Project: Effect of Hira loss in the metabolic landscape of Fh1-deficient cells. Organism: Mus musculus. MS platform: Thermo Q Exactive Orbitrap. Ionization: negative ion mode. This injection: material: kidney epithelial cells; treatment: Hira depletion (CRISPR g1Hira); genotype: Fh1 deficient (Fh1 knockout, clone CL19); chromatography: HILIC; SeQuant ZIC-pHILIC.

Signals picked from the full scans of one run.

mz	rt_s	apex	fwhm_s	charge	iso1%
101.025	536	1.9e6	10	-	-
125.007	536	1.9e6	7	-	-
124.003	538	1.6e6	9	-	-
71.014	539	1.5e6	14	-	-
124.008	540	2.6e8	15	1	0
249.023	540	1.3e7	10	1	4
125.011	540	5.8e6	14	-	-
125.007	540	1.8e6	9	-	-
88.040	541	8.7e6	5	-	-
335.096	541	2.6e6	15	1	10
130.062	542	1.7e6	6	-	-
124.011	542	1.4e6	15	1	10
305.046	543	1.5e6	46	1	13
381.111	544	6.3e6	14	1	13
130.062	547	2.5e6	8	1	5
140.072	548	3.1e6	15	1	9
184.062	548	1.3e6	184	-	-
88.040	549	1.5e7	10	-	-
387.166	549	1.9e6	9	1	15
318.097	550	4.7e7	14	1	10
197.022	550	5.1e6	14	1	5
299.102	550	3.0e6	13	1	12
226.049	550	1.8e6	14	1	7
302.102	550	1.7e6	14	1	10
242.080	550	1.5e6	17	-	-
171.007	551	4.0e7	14	1	3
256.096	551	6.0e6	14	1	8
101.061	553	2.0e6	27	-	-
428.110	553	1.5e6	10	1	13
155.066	553	1.3e6	6	-	-
94.981	554	3.6e6	22	-	-
169.099	555	1.6e6	30	-	-
154.062	558	2.7e7	28	1	7
101.061	558	1.9e6	6	-	-
108.013	558	1.2e6	5	-	-
161.057	561	1.2e6	15	1	6
93.035	564	1.2e6	39	-	-
108.013	565	4.2e6	12	1	2
281.978	566	4.2e6	12	-	-
157.124	566	1.7e6	15	-	-
143.108	566	1.6e6	32	-	-
140.072	568	2.7e6	46	-	-
215.033	570	1.1e6	5	-	-
94.981	571	4.4e6	17	-	-
172.958	572	1.8e6	12	-	-
166.055	573	1.4e7	38	-	-
127.051	578	3.7e6	3	-	-
147.030	578	1.5e6	81	-	-
128.036	580	6.3e6	6	-	-
125.036	581	1.4e6	6	-	-
145.056	584	2.1e6	10	-	-
127.052	585	1.7e7	13	1	5
145.062	586	3.8e8	13	1	0
146.065	586	2.1e7	13	1	1
128.036	586	8.7e6	9	1	5
291.132	586	5.6e6	13	1	10
356.151	586	4.9e6	15	1	13
125.036	586	2.0e6	9	1	6
167.044	586	1.5e6	16	1	5
313.114	587	4.6e6	14	1	10
91.022	590	1.8e6	85	-	-
157.124	591	1.8e6	15	-	-
154.062	594	8.9e6	9	-	-
131.046	594	8.4e6	12	1	5
88.040	595	1.7e6	15	-	-
319.028	598	4.2e6	20	1	9
104.035	603	1.6e6	3	-	-
166.055	605	1.2e7	45	-	-
172.958	605	2.6e6	12	-	-
74.024	606	2.0e6	3	-	-
118.051	606	1.7e6	14	1	5
94.981	607	5.4e6	134	-	-
101.061	607	1.9e6	15	-	-
249.056	607	1.2e6	12	1	10
154.062	608	7.9e6	9	-	-
104.035	609	4.9e7	7	-	-
140.072	609	3.1e6	52	-	-
195.051	609	2.6e6	27	1	8
74.025	610	4.3e6	10	1	2
157.051	610	1.5e6	105	-	-
238.109	610	1.2e6	86	1	16
104.035	613	6.9e7	10	1	3
278.001	613	9.4e6	10	-	-
72.009	613	1.7e6	8	-	-
231.060	613	1.2e6	8	1	11
170.997	615	4.5e6	30	-	-
139.007	615	4.2e6	30	1	4
346.057	622	1.2e6	17	1	13
521.134	623	2.1e6	10	1	19
613.162	623	1.5e6	16	-	-
306.077	624	1.2e8	23	1	11
214.049	624	1.6e7	10	1	4
102.056	624	1.7e6	8	-	-
152.535	624	1.6e6	15	2	10
662.104	628	2.9e6	21	1	24
115.077	628	2.4e6	112	-	-
540.055	628	1.2e6	21	1	19
146.046	629	8.0e7	12	1	6
128.036	629	6.4e6	12	1	5
102.056	629	2.4e6	8	1	4
157.124	631	1.8e6	42	-	-
91.022	632	1.8e6	69	-	-
143.108	633	1.7e6	137	-	-
101.061	636	2.0e6	28	-	-
231.063	637	1.8e7	9	1	9
302.100	640	2.4e6	9	1	10
261.073	643	2.6e7	10	1	10
304.116	644	1.1e6	10	1	13
101.061	649	1.9e6	6	-	-
157.124	649	1.8e6	57	-	-
132.030	651	3.4e7	13	1	4
96.970	651	8.3e6	6	-	-
273.039	651	2.2e6	10	1	8
78.959	653	1.3e6	7	-	-
101.061	655	2.0e6	30	-	-
225.065	658	1.4e6	17	-	-
244.060	659	1.3e7	22	1	7
96.970	659	1.2e7	8	-	-
182.059	659	8.9e6	22	1	6
78.959	659	1.6e6	18	-	-
243.099	659	1.4e6	10	1	11
122.985	659	1.3e6	16	-	-
152.012	659	1.2e6	22	-	-
96.970	662	1.1e7	7	-	-
217.083	662	1.6e6	10	1	9
115.077	667	2.3e6	23	-	-
180.060	668	2.3e6	3	-	-
247.094	668	1.3e6	12	1	11
146.046	669	3.6e6	25	1	7
112.041	669	2.8e6	7	1	6
382.101	669	2.5e6	7	1	18
145.062	669	2.3e6	13	1	7
154.062	669	1.7e6	17	1	8
190.018	669	1.7e6	12	-	-
367.106	672	3.9e7	8	1	14
366.110	672	1.0e7	8	-	-
215.033	672	5.8e6	9	1	7
222.062	672	1.8e6	10	1	8
87.009	672	1.7e6	6	-	-
179.056	673	8.7e7	9	1	7
359.120	673	9.1e6	8	1	13
161.046	673	5.0e6	21	1	7
283.030	673	4.9e6	10	1	4
139.007	673	3.5e6	43	1	3
112.041	673	2.5e6	10	1	7
547.170	673	2.0e6	8	1	18
282.034	673	1.2e6	9	-	-
171.007	674	2.0e7	8	1	3
175.025	674	4.7e6	10	1	8
229.083	674	4.1e6	10	1	11
361.008	674	2.7e6	13	1	17
248.984	675	1.2e6	8	-	-
203.068	677	3.0e6	13	1	8
73.029	677	2.6e6	5	-	-
233.078	679	2.8e6	13	1	9
132.030	679	2.0e6	7	-	-
239.017	680	8.7e6	10	1	6
258.039	680	5.5e6	9	1	7
117.020	682	8.0e7	10	1	4
73.029	682	3.0e6	7	1	4
101.061	683	1.8e6	24	-	-
147.030	684	1.0e7	8	1	5
115.077	684	2.2e6	46	-	-
129.020	684	1.4e6	8	-	-
168.991	688	5.5e6	9	1	3
246.969	688	3.0e6	7	-	-
324.946	688	1.5e6	7	-	-
476.076	688	1.4e6	6	1	14
101.024	688	1.3e6	6	-	-
338.989	689	3.9e6	6	1	6
606.076	691	3.1e7	8	1	20
302.534	691	1.3e6	9	2	20
210.029	692	6.0e6	9	1	4
78.959	692	1.2e6	10	-	-
145.014	696	1.9e7	10	1	6
101.024	696	4.6e6	10	1	4
166.055	699	6.2e6	17	-	-
200.987	699	1.7e6	9	1	7
91.022	702	1.8e6	38	-	-
229.012	702	1.5e6	12	1	5
333.060	703	5.3e7	9	1	10
199.970	703	1.8e6	9	-	-
191.020	703	1.3e6	64	1	7
219.063	705	1.6e6	5	-	-
172.958	705	1.5e6	12	-	-
194.906	705	1.5e6	12	-	-
170.997	706	3.2e6	46	1	3
259.023	706	2.8e6	5	1	7
101.061	708	1.8e6	7	-	-
96.960	708	1.3e6	6	-	-
426.023	709	2.5e6	20	1	11
78.959	710	7.5e6	3	-	-
292.924	713	1.6e7	25	1	1
254.914	713	3.8e6	10	-	-
414.847	713	3.2e6	18	-	-
334.880	713	2.4e6	16	1	6
84.009	713	1.2e6	101	-	-
96.970	714	1.1e8	8	1	0
194.947	714	7.1e7	22	-	-
176.936	714	4.1e7	15	1	0
